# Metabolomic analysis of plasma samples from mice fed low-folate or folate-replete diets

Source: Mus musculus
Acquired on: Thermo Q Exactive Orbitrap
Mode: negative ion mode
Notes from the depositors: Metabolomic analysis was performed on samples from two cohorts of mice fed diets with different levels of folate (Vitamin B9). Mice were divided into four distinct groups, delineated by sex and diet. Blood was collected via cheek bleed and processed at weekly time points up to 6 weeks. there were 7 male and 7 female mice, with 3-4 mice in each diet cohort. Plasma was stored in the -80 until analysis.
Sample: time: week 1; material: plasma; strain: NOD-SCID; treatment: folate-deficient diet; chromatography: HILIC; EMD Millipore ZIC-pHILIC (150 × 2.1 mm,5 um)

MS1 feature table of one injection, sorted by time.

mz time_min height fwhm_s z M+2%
118.999 11.79 8.5e4 11 - -
289.068 11.79 6.8e4 11 - -
329.965 11.79 5.9e4 11 - -
94.983 11.79 5.4e4 12 - -
286.014 11.79 5.1e4 72 - -
260.125 11.81 1.4e5 12 - -
236.922 11.81 3.9e4 48 - -
408.939 11.83 6.6e4 11 - -
360.870 11.83 4.6e4 45 - -
256.896 11.83 4.0e4 56 - -
170.992 11.83 3.3e4 11 - -
268.969 11.83 3.2e4 7 - -
146.046 11.85 1.3e5 11 - -
888.573 11.85 1.1e5 71 - -
238.128 11.85 5.8e4 86 - -
210.932 11.85 4.8e4 61 - -
190.036 11.85 4.8e4 10 - -
235.122 11.87 3.7e4 59 - -
208.935 11.89 1.3e5 61 - -
220.937 11.89 3.7e4 57 - -
871.597 11.93 1.0e5 243 - -
156.944 11.93 6.9e4 43 - -
122.968 11.93 5.4e4 57 - -
883.540 11.93 4.9e4 68 - -
858.529 11.93 3.3e4 59 - -
134.973 11.95 4.7e4 35 - -
233.925 11.95 4.5e4 51 - -
873.610 11.95 4.2e4 88 - -
214.940 11.95 3.7e4 61 - -
136.008 11.97 1.1e5 13 - -
79.957 11.97 5.9e4 17 - -
199.960 11.97 4.2e4 13 - -
228.932 11.97 3.6e4 40 - -
156.067 11.97 3.5e4 86 - -
205.973 11.99 1.1e5 13 - -
165.092 11.99 8.0e4 88 - -
112.937 11.99 6.1e4 14 - -
187.025 11.99 5.8e4 10 - -
163.074 11.99 3.6e4 70 - -
202.974 11.99 3.5e4 13 - -
205.036 12.01 3.4e5 13 - -
80.965 12.01 3.1e5 108 - -
200.969 12.01 7.0e4 14 - -
259.921 12.01 3.6e4 57 - -
186.000 12.01 3.4e4 12 - -
258.921 12.03 1.6e5 57 - -
313.005 12.03 1.1e5 20 - -
168.982 12.03 9.0e4 13 - -
390.982 12.03 7.1e4 12 - -
294.180 12.03 6.7e4 75 - -
221.952 12.03 6.3e4 12 - -
206.047 12.03 4.7e4 39 - -
406.903 12.03 3.9e4 26 - -
322.931 12.03 3.4e4 7 - -
201.077 12.03 3.3e4 29 - -
305.070 12.05 2.1e5 13 2 -
166.976 12.05 1.1e5 10 - -
639.138 12.05 1.1e5 12 1 -
614.152 12.05 9.9e4 11 1 44
655.113 12.05 7.5e4 10 - -
236.024 12.05 7.3e4 11 - -
861.557 12.05 6.7e4 65 - -
226.942 12.05 4.6e4 11 - -
335.903 12.05 4.5e4 40 - -
257.925 12.05 4.2e4 54 - -
199.962 12.05 4.1e4 10 - -
277.145 12.05 3.6e4 119 - -
308.073 12.07 1.9e5 11 - -
633.131 12.07 1.5e5 12 1 -
244.953 12.07 4.3e4 11 - -
677.095 12.07 3.7e4 12 - -
661.120 12.07 3.5e4 11 - -
870.594 12.09 1.9e5 253 - -
209.031 12.09 9.2e4 14 - -
889.579 12.09 4.2e4 19 - -
887.567 12.11 2.8e5 71 - -
232.925 12.11 2.2e5 51 - -
336.899 12.11 1.2e5 54 - -
174.955 12.11 9.7e4 42 - -
189.041 12.11 3.9e4 26 - -
328.926 12.11 3.8e4 30 - -
822.583 12.11 3.8e4 75 - -
396.867 12.11 3.7e4 39 - -
280.904 12.13 3.8e4 29 - -
862.560 12.13 3.4e4 72 - -
204.914 12.13 3.3e4 36 - -
554.126 12.15 9.1e4 11 - -
155.947 12.15 5.8e4 55 - -
197.958 12.15 4.5e4 42 - -
140.979 12.15 4.1e4 38 - -
287.954 12.17 1.2e5 11 - -
173.958 12.17 1.1e5 50 - -
270.940 12.17 9.9e4 10 - -
348.918 12.17 6.4e4 8 - -
298.914 12.17 6.1e4 35 - -
276.932 12.17 6.0e4 43 - -
209.977 12.17 5.5e4 11 - -
188.940 12.17 4.0e4 37 - -
210.973 12.19 2.3e5 10 - -
340.932 12.19 1.4e5 8 1 -
366.928 12.19 1.3e5 10 1 -
262.954 12.19 1.0e5 10 - -
162.961 12.19 6.5e4 37 - -
289.950 12.19 6.1e4 8 - -
269.943 12.19 3.3e4 7 - -
198.955 12.21 1.6e5 64 - -
247.058 12.21 5.3e4 7 - -
373.040 12.21 3.5e4 5 - -
290.947 12.21 3.4e4 8 - -
259.013 12.21 3.2e4 20 - -
174.938 12.23 3.5e5 4 - -
229.047 12.23 3.9e4 6 - -
348.904 12.25 2.7e5 5 - -
270.926 12.25 2.0e5 5 - -
216.919 12.25 1.3e5 6 - -
158.935 12.25 1.1e5 6 - -
229.003 12.25 8.6e4 7 - -
336.869 12.25 7.1e4 7 - -
238.901 12.25 6.1e4 5 - -
200.987 12.25 3.8e4 11 - -
224.907 12.25 3.6e4 5 - -
330.893 12.27 1.6e5 6 - -
218.945 12.27 1.5e5 6 - -
254.912 12.27 1.4e5 7 - -
253.915 12.27 1.4e5 7 - -
238.892 12.27 1.2e5 6 - -
449.025 12.27 7.5e4 5 - -
358.841 12.27 7.1e4 4 - -
356.889 12.27 5.2e4 11 - -
278.912 12.27 4.3e4 20 - -
296.922 12.27 4.2e4 7 - -
217.949 12.27 3.3e4 7 - -
194.869 12.29 1.8e5 181 - -
96.934 12.29 6.9e4 6 - -
763.567 12.29 6.0e4 76 - -
983.523 12.29 4.7e4 6 - -
330.852 12.29 4.0e4 13 - -
176.934 12.31 1.1e5 12 - -
136.940 12.31 7.4e4 18 - -
218.914 12.31 5.0e4 12 - -
232.875 12.31 4.8e4 13 - -
186.116 12.31 4.2e4 29 - -
332.838 12.31 3.7e4 8 - -
134.865 12.33 1.8e5 21 - -
175.937 12.33 1.2e5 11 - -
352.834 12.33 1.2e5 12 - -
254.904 12.33 1.1e5 11 - -
294.887 12.33 9.4e4 13 - -
79.957 12.33 9.3e4 9 - -
156.927 12.33 7.7e4 14 - -
152.918 12.33 6.7e4 18 - -
238.880 12.33 5.9e4 12 - -
185.893 12.33 5.8e4 7 - -
576.759 12.33 5.6e4 12 - -
374.854 12.33 4.9e4 14 - -
458.805 12.33 4.9e4 9 - -
358.869 12.33 4.0e4 8 - -
218.906 12.35 3.1e5 12 - -
456.809 12.35 2.4e5 12 - -
232.884 12.35 2.2e5 14 - -
254.895 12.35 2.1e5 8 - -
314.878 12.35 1.7e5 9 - -
406.016 12.35 1.2e5 11 - -
276.877 12.35 9.1e4 8 - -
292.895 12.35 8.9e4 9 - -
134.916 12.35 7.1e4 16 - -
472.783 12.35 7.1e4 12 - -
427.998 12.35 5.9e4 12 - -
434.827 12.35 5.8e4 12 - -
280.891 12.35 5.6e4 7 - -
882.559 12.35 4.7e4 12 - -
412.843 12.35 3.9e4 9 - -
452.787 12.35 3.9e4 6 - -
198.928 12.35 3.5e4 6 - -
196.886 12.35 3.2e4 7 - -
93.001 12.35 3.2e4 26 - -
195.927 12.36 3.9e5 11 - -
176.917 12.36 3.8e5 11 - -
97.960 12.36 3.1e5 11 - -
330.843 12.36 2.6e5 9 - -
136.863 12.36 1.0e5 24 - -
872.606 12.36 8.8e4 127 - -
116.935 12.36 7.5e4 257 - -
396.826 12.36 7.3e4 8 - -
414.821 12.36 4.6e4 6 - -
547.947 12.36 4.1e4 11 - -
764.570 12.36 3.5e4 72 - -
525.966 12.36 3.4e4 8 - -
178.913 12.36 3.3e4 8 - -
846.594 12.38 4.0e5 255 - -
138.971 12.38 2.6e5 11 - -
96.964 12.38 2.2e5 6 - -
96.986 12.38 1.0e5 6 - -
338.855 12.38 1.0e5 11 - -
217.909 12.38 5.5e4 11 - -
195.002 12.38 5.1e4 5 - -
96.966 12.38 4.2e4 8 - -
314.865 12.40 4.2e5 11 1 27
434.814 12.40 1.6e5 11 - -
450.790 12.40 8.5e4 11 - -
96.965 12.40 6.8e4 9 - -
169.088 12.40 5.2e4 7 - -
96.954 12.40 4.5e4 8 - -
353.900 12.40 3.8e4 5 - -
336.848 12.40 3.5e4 14 - -
120.938 12.40 3.4e4 21 - -
143.108 12.42 3.7e5 327 - -
308.049 12.42 1.8e5 18 - -
114.936 12.42 1.4e5 205 - -
296.974 12.42 9.1e4 8 - -
414.837 12.42 4.9e4 11 - -
136.041 12.42 4.0e4 19 - -
320.884 12.42 3.2e4 11 - -
391.033 12.44 2.6e5 6 - -
196.867 12.44 1.7e5 176 - -
312.933 12.44 8.9e4 7 - -
408.924 12.44 8.2e4 5 - -
390.037 12.44 7.3e4 5 - -
288.988 12.46 3.5e5 8 - -
158.935 12.46 1.2e5 12 - -
198.866 12.46 5.3e4 125 - -
206.946 12.46 4.9e4 9 - -
127.040 12.46 4.4e4 22 - -
216.020 12.46 3.7e4 8 - -
310.970 12.48 3.6e5 8 - -
217.017 12.48 1.1e5 13 - -
432.938 12.48 6.9e4 8 - -
310.957 12.48 5.8e4 11 - -
430.918 12.48 5.4e4 11 - -
336.869 12.48 5.0e4 7 - -
130.999 12.48 4.7e4 14 - -
74.025 12.48 3.5e4 7 - -
183.103 12.48 3.4e4 66 - -
164.072 12.48 3.4e4 30 - -
212.990 12.50 4.1e5 12 - -
450.949 12.50 3.4e5 6 1 -
231.000 12.50 2.8e5 14 1 15
189.125 12.50 1.7e5 18 - -
154.999 12.50 9.1e4 13 - -
332.951 12.50 8.7e4 11 - -
216.919 12.50 7.7e4 19 - -
214.987 12.50 6.1e4 12 - -
332.940 12.50 5.4e4 11 - -
847.597 12.52 2.1e5 255 - -
126.989 12.52 1.5e5 14 - -
246.978 12.52 5.8e4 9 - -
873.676 12.52 5.0e4 15 - -
169.000 12.52 4.8e4 9 - -
332.961 12.52 4.4e4 16 - -
250.987 12.52 4.2e4 9 - -
250.958 12.52 3.9e4 8 - -
147.030 12.54 3.1e5 18 - -
405.030 12.54 7.6e4 8 - -
310.979 12.54 6.4e4 9 - -
213.002 12.56 1.7e5 14 - -
190.949 12.56 1.4e5 11 - -
191.006 12.56 1.0e5 13 - -
252.982 12.56 9.9e4 16 - -
228.976 12.56 3.7e4 11 - -
264.952 12.58 1.4e5 47 - -
848.606 12.58 1.3e5 180 1 -
234.984 12.58 9.7e4 15 - -
157.015 12.60 1.4e5 9 - -
205.036 12.60 1.2e5 12 - -
216.929 12.60 3.8e4 43 - -
251.032 12.60 3.6e4 17 - -
251.042 12.62 6.2e4 15 - -
94.983 12.62 5.9e4 16 - -
238.901 12.62 3.2e4 24 - -
78.959 12.64 1.3e5 7 - -
328.156 12.64 3.2e4 132 - -
285.155 12.66 7.1e4 13 - -
386.183 12.66 4.0e4 47 - -
163.074 12.66 3.6e4 40 - -
216.982 12.68 5.5e4 15 - -
140.072 12.68 4.3e4 31 - -
155.072 12.68 3.2e4 42 - -
215.057 12.70 3.3e4 19 - -
191.013 12.72 2.7e5 11 - -
185.082 12.72 3.2e4 118 - -
125.900 12.74 2.7e5 37 - -
78.959 12.74 1.4e5 8 - -
305.049 12.74 1.1e5 18 - -
239.017 12.74 6.1e4 45 - -
174.947 12.76 1.7e5 48 - -
336.899 12.76 1.4e5 49 - -
170.997 12.76 1.3e5 34 - -
194.906 12.76 6.7e4 30 - -
252.925 12.76 6.2e4 43 - -
888.573 12.76 4.7e4 37 - -
335.903 12.76 4.0e4 48 - -
258.921 12.78 1.9e5 64 - -
156.067 12.80 3.2e4 44 - -
406.903 12.82 7.7e4 43 - -
259.921 12.82 4.4e4 57 - -
286.913 12.82 3.2e4 22 - -
139.007 12.84 1.3e5 35 - -
116.929 12.84 4.6e4 39 - -
153.067 12.84 4.6e4 25 - -
118.952 12.84 4.5e4 48 - -
210.932 12.84 3.8e4 24 - -
280.904 12.86 5.8e4 54 - -
78.959 12.88 1.2e5 17 - -
115.077 12.90 1.9e5 36 1 -
206.047 12.90 5.2e4 64 - -
219.172 12.90 4.6e4 18 - -
396.866 12.90 4.1e4 36 - -
292.892 12.92 1.5e5 30 - -
156.944 12.92 9.2e4 50 - -
234.914 12.92 8.3e4 34 - -
154.063 12.92 7.4e4 41 - -
310.903 12.94 8.5e4 33 - -
159.114 12.94 7.5e4 14 - -
204.914 12.94 5.5e4 46 - -
308.058 12.94 5.2e4 59 - -
222.916 12.94 5.1e4 42 - -
306.077 12.94 3.6e4 52 - -
208.935 12.96 8.7e4 28 - -
293.892 12.96 3.4e4 28 - -
312.892 12.98 3.6e4 34 - -
232.925 13.00 4.0e5 33 - -
196.929 13.00 5.2e4 53 - -
158.944 13.00 4.9e4 52 - -
234.922 13.00 3.5e4 36 - -
173.958 13.02 1.8e5 39 - -
174.955 13.02 1.3e5 33 - -
337.899 13.02 3.2e4 32 - -
155.947 13.04 9.1e4 34 - -
188.940 13.04 7.1e4 51 - -
134.973 13.04 6.6e4 42 - -
233.925 13.04 6.5e4 30 - -
320.896 13.06 4.5e4 44 - -
237.125 13.08 3.6e5 316 - -
80.965 13.10 2.8e5 39 - -
235.122 13.10 3.5e4 64 - -
180.959 13.12 4.7e4 40 - -
78.959 13.14 1.0e5 9 - -
358.881 13.14 5.2e4 41 - -
224.916 13.14 4.4e4 51 - -
314.887 13.14 4.0e4 51 - -
228.932 13.18 6.8e4 42 - -
162.961 13.20 1.3e5 46 - -
328.926 13.22 6.8e4 48 - -
156.955 13.22 3.9e4 38 - -
140.966 13.22 3.6e4 47 - -
194.940 13.24 8.2e4 46 - -
298.914 13.24 7.8e4 53 - -
206.950 13.28 3.8e4 42 - -
121.030 13.38 2.6e5 11 - -
80.965 13.38 2.5e5 9 - -
128.997 13.40 2.7e5 10 - -
115.077 13.40 1.9e5 7 - -
386.034 13.42 1.6e5 12 1 9
389.038 13.42 5.8e4 13 - -
240.871 13.44 3.3e4 33 - -
287.040 13.46 4.3e4 30 - -
115.077 13.52 1.9e5 159 - -
265.058 13.52 1.8e5 28 1 -
269.073 13.52 4.6e4 25 - -
419.151 13.52 4.4e4 21 - -
185.091 13.54 2.6e5 25 1 -
121.030 13.54 2.6e5 10 - -
219.067 13.54 8.1e4 25 - -
229.081 13.54 3.8e4 23 - -
433.146 13.54 3.5e4 18 - -
331.185 13.57 8.6e4 18 1 -
181.060 13.57 6.1e4 24 - -
114.936 13.63 1.2e5 118 - -
347.162 13.63 4.0e4 16 - -
121.030 13.65 2.8e5 6 - -
96.009 13.65 7.7e4 78 - -
353.179 13.65 7.0e4 19 1 -
334.143 13.65 3.3e4 28 - -
203.089 13.67 9.7e4 31 - -
427.009 13.67 3.3e4 28 - -
153.113 13.69 2.2e5 21 - -
128.997 13.73 2.8e5 22 - -
121.030 13.73 2.8e5 17 - -
251.063 13.73 4.2e4 29 - -
291.056 13.75 8.1e4 30 - -
243.082 13.75 3.7e4 29 - -
313.186 13.77 3.0e5 31 - -
80.965 13.77 2.6e5 12 - -
321.201 13.77 3.6e4 19 - -
285.039 13.81 4.4e4 21 - -
314.190 13.83 4.0e4 31 - -
319.064 13.87 1.2e5 25 - -
194.940 13.87 6.5e4 24 - -
204.914 13.89 4.4e4 19 - -
188.940 13.89 4.4e4 19 - -
228.932 13.89 4.1e4 17 - -
358.881 13.89 3.3e4 15 - -
180.959 13.91 3.5e4 16 - -
80.965 13.93 2.8e5 13 - -
134.973 13.93 4.5e4 17 - -
94.993 13.95 6.4e4 96 - -
341.193 13.99 1.7e5 16 1 -
173.097 14.05 6.3e4 11 - -
253.077 14.05 5.1e4 33 - -
125.900 14.05 4.2e4 22 - -
